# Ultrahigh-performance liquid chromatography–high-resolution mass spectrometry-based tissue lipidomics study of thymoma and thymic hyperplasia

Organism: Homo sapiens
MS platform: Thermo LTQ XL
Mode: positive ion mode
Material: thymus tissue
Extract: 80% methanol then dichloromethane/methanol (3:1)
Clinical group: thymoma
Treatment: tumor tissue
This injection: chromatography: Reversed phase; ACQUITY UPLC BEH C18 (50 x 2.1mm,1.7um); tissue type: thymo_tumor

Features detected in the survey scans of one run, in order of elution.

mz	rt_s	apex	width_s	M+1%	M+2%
962.836	958	3.7e4	10	50	16
104.106	959	2.3e4	87	-	-
1033.828	960	3.0e4	8	59	18
130.158	960	1.6e4	65	-	-
145.169	961	6.4e4	130	-	-
726.658	961	1.2e4	21	-	-
918.811	962	1.1e5	11	53	-
818.722	962	8.1e4	10	46	-
946.841	962	4.5e4	11	57	-
892.794	962	3.9e4	15	56	30
790.691	963	8.3e4	13	44	-
1061.824	963	4.6e4	7	65	21
968.768	963	3.8e4	7	65	-
996.798	963	2.5e4	5	65	19
870.754	964	7.7e4	6	49	13
614.622	964	6.1e4	7	34	7
693.722	964	4.0e4	6	57	-
719.737	964	2.1e4	7	48	-
605.632	964	2.0e4	6	31	-
268.300	965	3.3e4	7	14	-
562.590	966	1.5e4	7	-	-
101.196	967	1.7e4	5	-	-
994.782	967	1.7e4	15	-	-
898.773	967	1.2e4	15	34	-
196.855	967	1.2e4	17	-	-
100.974	968	1.0e5	7	-	-
101.085	968	6.6e4	6	-	-
885.670	968	2.9e4	6	53	22
863.690	968	2.5e4	6	85	-
899.707	968	1.7e4	8	48	-
936.777	968	1.4e4	7	68	-
783.768	969	7.0e4	9	51	12
918.752	969	6.6e4	15	45	-
752.674	969	3.9e4	17	52	8
1022.358	969	2.6e4	9	82	71
828.826	969	2.3e4	10	51	13
621.627	969	1.8e4	7	39	-
896.711	969	1.6e4	6	62	-
809.783	970	2.8e4	10	53	-
1156.343	970	2.8e4	5	84	104
102.533	970	2.8e4	8	-	-
102.645	970	1.3e4	7	-	-
196.851	970	1.3e4	6	-	-
1129.314	971	1.1e5	5	89	49
1128.313	971	9.5e4	6	-	-
972.799	971	8.0e4	7	-	-
1133.307	971	1.4e4	4	41	-
968.767	972	2.9e4	6	-	-
854.841	972	1.1e4	12	51	-
971.787	973	6.4e4	13	-	-
778.690	974	8.1e4	12	44	-
999.817	974	3.4e4	13	-	-
324.216	975	6.8e4	44	-	-
116.143	975	5.2e4	107	-	-
804.705	975	4.0e4	13	45	-
832.737	975	3.4e4	8	-	-
857.815	975	1.5e4	8	53	-
125.107	976	1.6e4	76	-	-
856.737	977	1.2e4	11	61	-
740.675	978	5.8e4	10	36	8
996.799	978	5.0e4	11	67	-
102.421	978	2.1e4	6	-	-
105.424	978	2.1e4	5	-	-
1024.830	978	2.0e4	9	62	23
970.784	980	1.1e5	14	-	-
1022.814	981	1.2e4	6	68	-
759.768	982	2.8e4	7	50	12
196.854	982	1.3e4	4	-	-
849.691	982	1.1e4	7	54	-
946.837	983	1.9e4	11	-	-
1096.376	984	1.6e4	7	83	76
102.869	985	8.1e4	8	-	-
830.842	985	5.9e4	10	55	10
1068.345	985	5.3e4	8	91	81
901.722	985	4.3e4	9	62	-
917.696	985	2.2e4	8	73	21
875.707	985	2.0e4	12	60	-
102.980	985	1.8e4	4	-	-
196.855	985	1.4e4	16	-	-
953.834	985	1.1e4	10	38	-
897.811	986	1.8e4	8	66	-
897.731	986	1.5e4	8	48	-
896.812	987	2.9e4	9	56	39
896.743	987	2.9e4	9	52	39
896.855	987	1.4e4	5	66	-
896.697	987	1.3e4	6	62	-
102.309	988	5.9e4	7	-	-
102.421	988	3.5e4	7	-	-
196.858	988	1.5e4	7	-	-
811.800	989	9.7e4	12	54	12
754.690	989	3.7e4	17	51	13
1000.829	990	7.3e4	18	57	-
105.200	990	4.4e4	9	-	-
856.858	990	3.1e4	12	62	13
105.311	990	2.8e4	7	-	-
108.090	990	1.2e4	7	-	-
804.778	991	1.2e4	6	44	-
808.737	992	1.1e5	10	45	-
886.785	993	4.7e4	7	48	16
912.799	993	2.5e4	8	60	26
714.616	993	2.2e4	6	44	-
564.548	993	1.3e4	7	48	-
884.769	994	6.9e4	8	51	-
998.814	994	6.1e4	11	-	-
105.424	994	6.0e4	12	-	-
105.535	994	3.4e4	11	-	-
108.538	994	1.7e4	7	-	-
1026.844	994	1.5e4	14	68	-
1024.828	994	1.1e4	14	89	-
832.738	995	1.1e5	11	47	-
885.847	995	1.6e4	9	54	-
102.645	996	9.1e4	7	-	-
105.648	996	6.2e4	7	-	-
105.759	996	3.1e4	6	-	-
927.737	996	2.0e4	7	57	26
108.314	996	1.6e4	11	-	-
1002.845	997	4.9e4	7	58	24
768.706	999	1.1e5	11	44	10
1142.364	999	2.1e4	7	85	95
851.708	1001	2.0e4	7	47	-
872.688	1001	2.8e4	8	67	-
872.847	1001	2.6e4	8	56	-
898.700	1001	2.5e4	7	64	34
898.866	1001	2.2e4	8	56	-
919.711	1001	2.0e4	11	-	-
899.848	1001	1.8e4	9	-	-
926.863	1001	1.4e4	11	-	-
823.740	1001	1.1e4	8	-	-
898.640	1001	1.1e4	9	99	-
100.202	1002	1.2e5	7	-	-
903.737	1002	5.5e4	9	60	24
873.746	1002	5.4e4	8	43	-
899.760	1002	4.5e4	9	69	24
198.733	1002	2.0e4	10	-	-
901.773	1002	1.7e4	6	-	-
794.922	1002	1.4e4	11	-	-
224.950	1002	1.2e4	7	-	-
103.093	1003	9.1e4	8	-	-
877.723	1003	5.5e4	8	75	18
787.800	1003	3.9e4	7	38	-
196.857	1003	3.3e4	11	-	-
218.195	1003	2.2e4	7	-	-
893.697	1003	2.0e4	10	65	-
224.699	1003	2.0e4	7	-	-
873.831	1003	1.8e4	6	-	-
926.772	1003	1.6e4	10	38	-
882.757	1003	1.4e4	7	-	-
198.729	1003	1.4e4	6	-	-
218.446	1003	1.2e4	7	-	-
955.852	1004	2.2e4	9	53	-
839.831	1004	1.5e4	9	84	-
881.753	1004	1.2e4	6	-	-
920.714	1004	1.2e4	7	45	-
102.645	1005	5.2e4	5	-	-
196.859	1005	3.1e4	7	-	-
283.741	1005	2.6e4	11	-	-
113.107	1005	2.2e4	5	-	-
910.782	1005	1.7e4	16	-	-
898.921	1005	1.3e4	6	68	-
102.869	1006	1.1e5	7	-	-
105.424	1006	5.5e4	6	-	-
858.874	1006	3.6e4	9	64	-
105.535	1006	3.2e4	6	-	-
911.786	1006	1.7e4	14	-	-
872.906	1006	1.2e4	7	-	-
105.648	1010	1.0e5	10	-	-
105.759	1010	6.1e4	8	-	-
1002.845	1011	5.2e4	12	71	-
924.836	1011	2.3e4	13	56	-
924.756	1011	2.3e4	9	63	-
108.538	1011	2.0e4	7	-	-
914.816	1012	7.2e4	8	55	17
105.872	1012	7.1e4	9	-	-
324.216	1012	5.0e4	10	-	-
108.762	1012	2.2e4	7	-	-
924.849	1012	1.8e4	11	73	-
955.769	1012	1.1e4	9	74	34
1004.861	1012	4.9e4	9	70	22
105.983	1012	3.5e4	8	-	-
924.767	1012	1.9e4	15	77	-
898.756	1012	1.5e4	4	-	-
912.799	1013	3.8e4	9	65	-
929.753	1013	2.2e4	12	80	-
936.798	1013	1.4e4	16	-	-
100.202	1014	4.6e4	5	-	-
880.771	1014	2.1e4	7	66	-
940.830	1014	1.7e4	9	-	-
906.786	1014	1.6e4	13	64	-
666.616	1015	1.7e4	4	45	-
852.791	1017	2.1e4	13	-	-
874.905	1017	2.0e4	8	-	-
874.864	1018	5.4e4	8	47	-
874.703	1018	5.4e4	5	51	-
900.881	1018	3.7e4	7	51	40
874.882	1018	3.7e4	6	65	-
904.842	1018	3.3e4	5	-	-
875.706	1018	3.3e4	8	-	-
906.757	1018	2.8e4	11	-	-
874.657	1018	2.8e4	7	50	-
853.724	1018	2.7e4	11	49	-
